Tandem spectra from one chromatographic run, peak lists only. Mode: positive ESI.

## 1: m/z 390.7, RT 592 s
# STRONG (> 30 %)
81.2 / 225.4 / 313.5 / 323.5
# MEDIUM (10–30 %)
109.2 / 121.2 / 123.2 / 147.3 / 149.2 / 193.3 / 291.5 / 305.5 / 313.5 / 324.5 / 331.5 / 341.5 / 359.5

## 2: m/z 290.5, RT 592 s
# STRONG (> 30 %)
290.6
# MEDIUM (10–30 %)
106.2 / 163.3 / 195.3 / 209.3 / 241.4
# WEAK (≤ 10 %)
57.1 / 85.1 / 88.2 / 107.2 / 108.2 / 111.2 / 125.2 / 135.3 / 145.2 / 191.3

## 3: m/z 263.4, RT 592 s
# STRONG (> 30 %)
95.1 / 145.2 / 193.2 / 203.3 / 221.4 / 231.3 / 263.4 / 263.4
# MEDIUM (10–30 %)
105.2 / 119.2 / 121.2 / 147.2 / 157.3 / 189.3 / 203.3 / 217.3 / 245.4

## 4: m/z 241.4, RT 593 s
# STRONG (> 30 %)
111.2 / 125.2 / 135.3 / 163.3 / 227.4 / 241.5
# MEDIUM (10–30 %)
67.1 / 93.2 / 95.2 / 107.2 / 121.2 / 145.2 / 181.3 / 191.3 / 209.3 / 223.4
# WEAK (≤ 10 %)
97.1

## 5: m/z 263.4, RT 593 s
# STRONG (> 30 %)
81.2 / 105.2 / 107.2 / 131.2 / 135.3 / 145.2 / 159.2 / 159.3 / 173.3 / 177.3 / 177.3 / 187.3 / 191.3 / 205.3 / 205.3 / 233.3

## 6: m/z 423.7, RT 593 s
# STRONG (> 30 %)
240.5
# MEDIUM (10–30 %)
241.5 / 423.7
# WEAK (≤ 10 %)
264.5 / 329.5 / 329.5 / 331.5 / 345.5 / 347.5 / 375.5 / 375.6 / 389.5 / 389.6 / 391.6 / 407.6 / 407.6 / 423.6

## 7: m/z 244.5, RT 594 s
# STRONG (> 30 %)
244.5
# MEDIUM (10–30 %)
57.1 / 62.1 / 71.2
# WEAK (≤ 10 %)
85.2 / 173.5

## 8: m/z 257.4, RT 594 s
# STRONG (> 30 %)
95.1 / 207.3 / 225.4
# MEDIUM (10–30 %)
81.2 / 95.2 / 97.2 / 99.1 / 119.2 / 175.3 / 239.4 / 257.4
# WEAK (≤ 10 %)
55.1 / 71.1 / 91.1 / 93.2 / 147.3 / 193.4

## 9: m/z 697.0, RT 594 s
# STRONG (> 30 %)
244.5 / 288.6
# MEDIUM (10–30 %)
173.5 / 173.5 / 245.5 / 289.6 / 537.9
# WEAK (≤ 10 %)
95.1 / 96.1 / 125.2 / 135.2 / 153.2 / 156.3 / 159.2 / 161.3 / 175.2 / 181.3 / 193.8 / 211.0 / 274.9 / 283.2 / 315.4 / 363.4 / 436.4 / 571.8 / 583.2 / 613.9 / 617.8 / 632.9 / 645.9 / 664.0

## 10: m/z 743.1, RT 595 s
# STRONG (> 30 %)
244.5 / 288.6
# MEDIUM (10–30 %)
173.5 / 173.5 / 245.5 / 289.6 / 743.0 / 743.2
# WEAK (≤ 10 %)
83.1 / 91.1 / 95.1 / 97.2 / 113.1 / 113.2 / 127.2 / 165.3 / 185.3 / 195.3 / 229.4 / 246.5 / 253.8 / 267.2 / 423.4 / 465.5 / 486.7 / 520.1 / 648.9 / 693.8 / 726.1

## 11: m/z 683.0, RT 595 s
# STRONG (> 30 %)
244.5 / 288.6
# MEDIUM (10–30 %)
81.2 / 95.2 / 173.5 / 245.5 / 289.6 / 529.7 / 557.8 / 575.8 / 649.9
# WEAK (≤ 10 %)
119.2 / 121.2 / 123.2 / 146.8 / 167.2 / 175.2 / 177.3 / 179.2 / 218.8 / 221.3 / 247.3 / 497.7 / 525.7 / 539.8 / 567.8 / 571.8 / 589.8 / 631.9 / 635.9 / 649.0 / 667.9

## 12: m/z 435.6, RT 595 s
# STRONG (> 30 %)
343.5 / 357.5 / 385.5 / 403.6 / 419.6 / 435.6 / 435.6
# MEDIUM (10–30 %)
283.4 / 297.4 / 325.5 / 375.6 / 387.5 / 387.6 / 401.6 / 417.6 / 419.6 / 435.7 / 435.8 / 435.8

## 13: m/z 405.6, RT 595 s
# STRONG (> 30 %)
405.6 / 405.6
# MEDIUM (10–30 %)
93.2 / 149.2 / 253.4 / 285.4 / 295.4 / 313.5 / 321.6 / 327.5 / 345.5 / 355.5 / 373.5 / 373.5 / 389.6 / 405.6
# WEAK (≤ 10 %)
405.7

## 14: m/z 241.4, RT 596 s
# STRONG (> 30 %)
147.3 / 165.3 / 193.3 / 202.2
# MEDIUM (10–30 %)
55.1 / 81.2 / 95.2 / 105.2 / 107.2 / 119.2 / 123.2 / 151.2 / 175.3 / 183.3 / 211.3 / 225.4 / 229.4 / 230.3
# WEAK (≤ 10 %)
146.8 / 146.9

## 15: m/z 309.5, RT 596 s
# STRONG (> 30 %)
191.3 / 247.4 / 251.4 / 251.4 / 261.4 / 279.4
# MEDIUM (10–30 %)
95.1 / 135.2 / 145.2 / 163.2 / 173.3 / 201.3 / 209.3 / 219.3 / 219.4 / 233.4 / 237.3

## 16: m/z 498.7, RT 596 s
# STRONG (> 30 %)
343.5 / 371.5 / 389.5 / 403.6 / 417.6 / 421.6 / 431.6 / 431.6 / 449.6 / 449.7 / 450.6 / 463.7 / 463.7 / 481.7 / 481.7
# MEDIUM (10–30 %)
173.5 / 329.5 / 357.5 / 399.5 / 403.6 / 417.6 / 445.7 / 450.7 / 464.7 / 464.7 / 467.7 / 482.7 / 498.8

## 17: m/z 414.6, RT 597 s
# STRONG (> 30 %)
144.2 / 259.4 / 287.4 / 305.4 / 319.5 / 333.5 / 337.5 / 347.5 / 365.5 / 379.6 / 397.6
# MEDIUM (10–30 %)
245.4 / 273.4 / 277.4 / 323.5 / 366.5

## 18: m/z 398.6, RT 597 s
# STRONG (> 30 %)
349.5 / 398.7
# MEDIUM (10–30 %)
229.3 / 243.4 / 271.4 / 289.4 / 289.4 / 303.5 / 307.4 / 307.5 / 317.5 / 321.5 / 321.5 / 331.5 / 349.5 / 363.5 / 381.6

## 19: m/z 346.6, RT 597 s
# STRONG (> 30 %)
85.1 / 201.3 / 219.4 / 247.4 / 279.4
# MEDIUM (10–30 %)
163.2 / 173.3 / 229.3 / 237.4 / 251.4 / 261.4 / 265.4 / 280.4 / 293.5 / 311.5 / 346.5
# WEAK (≤ 10 %)
346.7

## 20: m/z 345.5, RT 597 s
# STRONG (> 30 %)
85.1 / 169.3 / 201.3 / 247.4 / 265.4 / 271.4 / 279.4 / 285.5
# MEDIUM (10–30 %)
163.2 / 219.4 / 251.4 / 253.4 / 261.4 / 269.4 / 311.5 / 345.5

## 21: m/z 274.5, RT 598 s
# STRONG (> 30 %)
197.3 / 225.4
# MEDIUM (10–30 %)
57.1 / 207.3 / 274.5
# WEAK (≤ 10 %)
81.2 / 83.1 / 95.2 / 107.2 / 111.2 / 125.2 / 151.3 / 161.3 / 179.3 / 189.3 / 274.5

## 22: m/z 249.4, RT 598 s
# STRONG (> 30 %)
59.1 / 85.0 / 126.1 / 144.1 / 149.2 / 161.3 / 189.3 / 249.4 / 249.5
# MEDIUM (10–30 %)
103.1 / 105.2 / 119.2 / 133.2 / 145.2 / 147.2 / 167.2 / 175.2 / 189.3 / 217.3 / 217.3 / 249.4
# WEAK (≤ 10 %)
121.1 / 189.2

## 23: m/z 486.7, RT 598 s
# STRONG (> 30 %)
317.5 / 331.5 / 345.5 / 359.5 / 377.5 / 387.5 / 391.6 / 405.6 / 419.6 / 419.6 / 437.6 / 437.6 / 438.6 / 451.6 / 469.7
# MEDIUM (10–30 %)
327.4 / 409.6 / 451.7 / 469.7 / 470.7

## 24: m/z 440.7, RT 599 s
# STRONG (> 30 %)
313.5 / 331.5 / 345.5 / 359.5 / 363.5 / 373.5 / 391.6 / 405.6 / 423.6
# MEDIUM (10–30 %)
271.4 / 285.4 / 299.4 / 349.5 / 377.6 / 391.5 / 409.6 / 423.7 / 440.7

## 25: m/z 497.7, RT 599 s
# STRONG (> 30 %)
497.7
# MEDIUM (10–30 %)
93.2 / 149.2 / 269.4 / 289.5 / 403.6 / 431.6 / 449.6 / 463.7 / 481.7
# WEAK (≤ 10 %)
94.2 / 95.2 / 107.2 / 121.2 / 133.2 / 147.3 / 173.5 / 371.5 / 389.5 / 449.7 / 462.7 / 463.7 / 480.7 / 497.7

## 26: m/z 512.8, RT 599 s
# STRONG (> 30 %)
343.5 / 385.5 / 403.6 / 413.6 / 417.6 / 431.6 / 445.6 / 463.6 / 463.7 / 464.7 / 477.7 / 495.7
# MEDIUM (10–30 %)
173.5 / 325.5 / 353.5 / 357.5 / 371.5 / 435.6 / 435.6 / 445.7 / 446.6 / 449.7 / 459.7 / 463.7 / 477.7 / 478.7 / 481.7 / 495.7 / 496.7

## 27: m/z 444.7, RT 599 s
# STRONG (> 30 %)
317.5 / 335.5 / 349.5 / 353.5 / 363.5 / 367.5 / 377.5 / 395.6 / 409.6 / 427.6
# MEDIUM (10–30 %)
275.4 / 285.4 / 289.4 / 303.4 / 345.5 / 381.6 / 426.7 / 444.7

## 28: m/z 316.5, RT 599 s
# STRONG (> 30 %)
249.4 / 267.4 / 267.4
# MEDIUM (10–30 %)
72.2 / 123.2 / 132.2 / 165.3 / 189.3 / 205.3 / 221.3 / 221.4 / 225.3 / 235.3 / 249.4 / 256.4 / 285.4 / 299.4

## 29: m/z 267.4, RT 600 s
# STRONG (> 30 %)
123.2 / 161.3 / 165.3 / 189.3 / 207.3 / 235.4 / 249.4 / 253.4 / 267.4
# MEDIUM (10–30 %)
81.2 / 95.1 / 95.2 / 103.1 / 107.2 / 119.2 / 147.2 / 193.3 / 207.3

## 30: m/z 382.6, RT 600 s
# STRONG (> 30 %)
145.2 / 287.4 / 347.5
# MEDIUM (10–30 %)
73.1 / 231.3 / 245.4 / 273.4 / 288.5 / 291.4 / 305.4 / 315.5 / 333.5 / 333.5 / 348.5 / 365.6 / 382.6 / 382.7

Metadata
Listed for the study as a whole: Synechococcus, environmental samples
MS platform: Orbitrap ID-X
Method: Orbitrap ID-X, positive mode, MS2
Extract: PPL solid-phase extraction
Dataset: DOM Interlab-LCMS 2021 - lab13
